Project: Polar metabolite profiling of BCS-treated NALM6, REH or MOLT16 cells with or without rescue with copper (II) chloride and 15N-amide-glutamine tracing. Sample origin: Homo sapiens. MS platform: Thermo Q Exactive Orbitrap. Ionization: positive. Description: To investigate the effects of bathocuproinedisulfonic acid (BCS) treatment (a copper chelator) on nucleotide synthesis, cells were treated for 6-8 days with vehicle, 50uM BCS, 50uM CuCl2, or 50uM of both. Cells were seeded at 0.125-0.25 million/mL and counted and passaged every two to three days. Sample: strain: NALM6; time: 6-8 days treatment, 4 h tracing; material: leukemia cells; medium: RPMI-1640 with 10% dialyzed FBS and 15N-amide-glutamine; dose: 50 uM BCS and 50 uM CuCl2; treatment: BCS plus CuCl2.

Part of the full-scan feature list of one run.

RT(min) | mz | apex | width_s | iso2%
11.25 | 275.086 | 1.2e6 | 6 | -
11.25 | 303.081 | 1.1e6 | 7 | -
11.25 | 239.066 | 8.2e5 | 7 | -
11.25 | 322.075 | 8.1e5 | 13 | -
11.25 | 213.087 | 7.8e5 | 6 | -
11.30 | 212.095 | 4.1e6 | 87 | 6
11.30 | 231.011 | 3.7e6 | 31 | -
11.30 | 226.056 | 2.9e6 | 19 | -
11.30 | 74.097 | 1.7e6 | 201 | -
11.30 | 136.062 | 1.6e6 | 36 | 107
11.30 | 442.062 | 6.8e5 | 15 | -
11.32 | 262.049 | 7.0e5 | 69 | -
11.35 | 118.086 | 1.3e6 | 221 | -
11.40 | 98.071 | 3.3e6 | 10 | -
11.42 | 375.113 | 2.8e6 | 15 | 28
11.42 | 277.102 | 1.7e6 | 15 | -
11.47 | 124.087 | 3.8e6 | 4 | -
11.49 | 130.050 | 2.5e6 | 33 | -
11.52 | 166.071 | 2.5e6 | 42 | -
11.54 | 148.061 | 3.0e6 | 34 | -
11.54 | 242.641 | 1.2e6 | 18 | -
11.57 | 156.077 | 1.1e6 | 52 | 4
11.62 | 230.027 | 1.6e6 | 34 | -
11.62 | 246.000 | 7.2e5 | 36 | -
11.64 | 181.009 | 8.7e5 | 24 | -
11.82 | 190.035 | 4.0e6 | 36 | 1
11.82 | 225.072 | 3.6e6 | 34 | -
11.82 | 171.149 | 2.4e6 | 165 | -
11.82 | 208.045 | 2.4e6 | 40 | -
11.82 | 231.061 | 8.6e5 | 34 | -
11.82 | 147.029 | 8.5e5 | 36 | -
11.84 | 233.026 | 7.3e5 | 12 | -
11.84 | 189.051 | 6.6e5 | 36 | -
11.87 | 244.044 | 8.5e5 | 12 | -
11.87 | 619.163 | 7.5e5 | 13 | 9
11.94 | 162.076 | 7.2e6 | 62 | 1
11.94 | 253.103 | 1.0e6 | 43 | -
12.02 | 180.087 | 9.4e6 | 59 | 1
12.07 | 263.086 | 1.0e6 | 15 | -
12.09 | 249.071 | 6.9e5 | 12 | -
12.22 | 484.975 | 1.3e6 | 17 | -
12.24 | 485.972 | 4.3e6 | 17 | 4
12.24 | 503.000 | 3.1e6 | 17 | 3
12.24 | 507.940 | 1.6e6 | 17 | 16
12.24 | 548.970 | 1.5e6 | 17 | 14
12.24 | 502.003 | 9.3e5 | 17 | -
12.30 | 320.060 | 7.1e5 | 14 | -
12.35 | 215.016 | 9.9e5 | 15 | -
12.40 | 322.991 | 7.1e5 | 20 | -
12.57 | 485.985 | 1.3e6 | 17 | 3
12.57 | 483.991 | 7.7e5 | 17 | -
12.57 | 507.955 | 7.6e5 | 24 | 11
12.57 | 484.989 | 7.2e5 | 17 | -
12.67 | 306.092 | 8.1e5 | 12 | -
12.67 | 328.074 | 7.0e5 | 14 | -
12.80 | 243.964 | 1.0e6 | 18 | -
12.90 | 133.097 | 1.4e6 | 18 | -
12.90 | 116.071 | 8.2e5 | 20 | -
13.23 | 408.112 | 1.1e6 | 15 | -
13.25 | 363.054 | 1.8e6 | 17 | 3
13.25 | 526.989 | 1.5e6 | 18 | 4
13.25 | 385.036 | 1.3e6 | 18 | 3
13.25 | 523.998 | 7.1e5 | 17 | 23
13.48 | 366.065 | 7.2e5 | 18 | -
13.94 | 246.180 | 6.8e5 | 20 | -
13.94 | 212.055 | 6.6e5 | 14 | -
13.97 | 322.075 | 2.2e7 | 14 | 2
13.97 | 344.057 | 2.1e7 | 15 | 2
13.97 | 665.126 | 5.9e6 | 11 | 8
13.97 | 360.031 | 3.2e6 | 15 | 5
13.97 | 367.133 | 3.0e6 | 12 | 2
13.97 | 304.065 | 2.5e6 | 14 | 2
13.97 | 149.023 | 1.3e6 | 437 | -
13.97 | 366.039 | 1.2e6 | 20 | 4
13.97 | 276.070 | 9.4e5 | 15 | -
13.97 | 194.045 | 8.2e5 | 14 | -
14.04 | 147.113 | 1.7e6 | 20 | -
14.04 | 130.086 | 1.5e6 | 20 | -
14.07 | 155.127 | 5.0e6 | 20 | -
14.07 | 137.104 | 2.6e6 | 20 | -
14.17 | 88.076 | 9.5e5 | 206 | -
14.63 | 158.093 | 7.9e5 | 26 | -
14.65 | 175.119 | 6.5e7 | 27 | -
14.65 | 185.127 | 2.1e7 | 26 | -
14.65 | 176.116 | 9.6e5 | 26 | -
14.68 | 197.101 | 9.7e5 | 23 | -
14.68 | 184.124 | 8.7e5 | 26 | -
14.73 | 74.096 | 1.3e6 | 290 | -
14.86 | 118.086 | 1.2e6 | 84 | -
16.86 | 88.076 | 9.3e5 | 322 | -
17.17 | 226.180 | 9.2e5 | 473 | -
17.41 | 163.072 | 1.2e6 | 29 | -
18.77 | 118.086 | 1.0e6 | 241 | -
18.92 | 130.958 | 2.5e6 | 9 | -
18.97 | 158.165 | 5.9e6 | 68 | -
18.97 | 128.948 | 2.9e6 | 16 | -
18.97 | 128.945 | 8.5e5 | 10 | -
18.99 | 128.947 | 1.6e6 | 13 | -
18.99 | 539.848 | 1.2e6 | 23 | -
19.02 | 235.921 | 3.7e6 | 30 | -
